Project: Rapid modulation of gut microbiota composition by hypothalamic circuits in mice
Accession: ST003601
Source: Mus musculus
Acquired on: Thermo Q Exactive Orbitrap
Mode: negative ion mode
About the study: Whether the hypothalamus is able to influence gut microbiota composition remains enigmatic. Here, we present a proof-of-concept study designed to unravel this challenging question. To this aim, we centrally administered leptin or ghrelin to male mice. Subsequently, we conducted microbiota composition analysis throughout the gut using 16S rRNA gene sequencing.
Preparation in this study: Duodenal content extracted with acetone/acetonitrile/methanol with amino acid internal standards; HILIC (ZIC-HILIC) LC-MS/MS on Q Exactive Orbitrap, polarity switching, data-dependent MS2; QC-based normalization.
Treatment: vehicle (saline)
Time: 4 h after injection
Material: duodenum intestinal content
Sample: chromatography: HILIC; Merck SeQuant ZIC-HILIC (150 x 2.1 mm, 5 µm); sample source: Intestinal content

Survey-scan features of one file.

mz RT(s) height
196.0292 672 6.1e5
135.0197 672 4.1e5
91.0277 672 4.0e5
320.0921 672 3.6e5
133.0102 672 2.9e5
133.0565 672 6.8e4
125.0258 672 6.0e4
416.2148 672 4.8e4
117.0571 672 4.1e4
194.1041 672 3.0e4
214.0242 675 7.2e5
144.0677 675 1.2e5
256.0496 675 1.1e5
187.0984 675 6.4e4
281.2484 675 6.3e4
453.3047 675 4.8e4
160.0448 675 4.8e4
172.0624 675 3.4e4
164.0726 678 1.0e6
283.1134 678 5.4e5
166.0399 678 4.8e5
133.0207 678 2.5e5
149.0479 678 1.5e5
78.9581 678 1.2e5
120.0137 678 7.7e4
103.0048 678 6.0e4
156.9918 681 9.8e5
115.0050 681 9.0e5
91.0280 681 2.8e5
273.0200 681 2.5e5
173.0939 681 2.2e5
317.0101 681 1.6e5
187.1096 684 5.4e5
203.1043 684 4.5e5
71.0139 684 2.4e5
308.0986 684 2.1e5
361.1728 684 1.3e5
229.9375 684 1.0e5
66.0098 684 9.1e4
388.1840 684 8.5e4
68.9957 687 3.5e5
86.0000 687 2.9e5
182.9971 687 1.1e5
92.0351 687 5.3e4
178.9736 691 5.7e5
193.0361 691 5.6e5
91.0275 691 4.0e5
171.0786 691 1.3e5
124.0415 691 8.0e4
295.2276 691 5.5e4
209.0672 694 7.8e5
135.0326 694 7.6e5
157.0129 694 7.0e5
186.0392 694 3.3e5
112.9796 694 2.3e5
104.9551 694 2.2e5
201.1251 694 1.8e5
156.0290 694 1.5e5
267.0985 694 1.5e5
246.9600 694 1.4e5
112.9784 694 1.1e5
224.9998 694 1.1e5
144.0466 694 7.5e4
268.9415 694 7.4e4
266.0366 694 5.8e4
102.9579 697 7.5e5
482.0302 697 6.4e5
550.0164 697 2.9e5
860.8506 697 2.4e5
84.9912 697 2.2e5
758.8699 697 1.9e5
170.9453 697 1.9e5
398.9517 697 1.5e5
62.2413 697 1.5e5
466.9382 697 1.4e5
724.8739 700 1.0e6
792.8622 700 4.9e5
113.0190 700 3.6e5
127.0026 700 3.1e5
622.8928 700 2.7e5
91.0103 700 2.3e5
572.0008 700 1.9e5
262.9756 700 1.8e5
534.9245 700 1.5e5
374.9064 700 1.3e5
240.9289 700 9.3e4
194.9894 700 8.6e4
332.9219 700 8.3e4
250.9760 700 6.3e4
336.9293 700 5.9e4
109.0420 700 5.2e4
181.0387 700 5.2e4
690.8812 703 2.8e5
112.9539 703 2.6e5
400.9092 703 5.1e4
333.9384 703 5.0e4
201.0023 707 5.9e4
391.0160 710 7.5e5
412.9981 710 4.5e5
127.0527 710 2.2e5
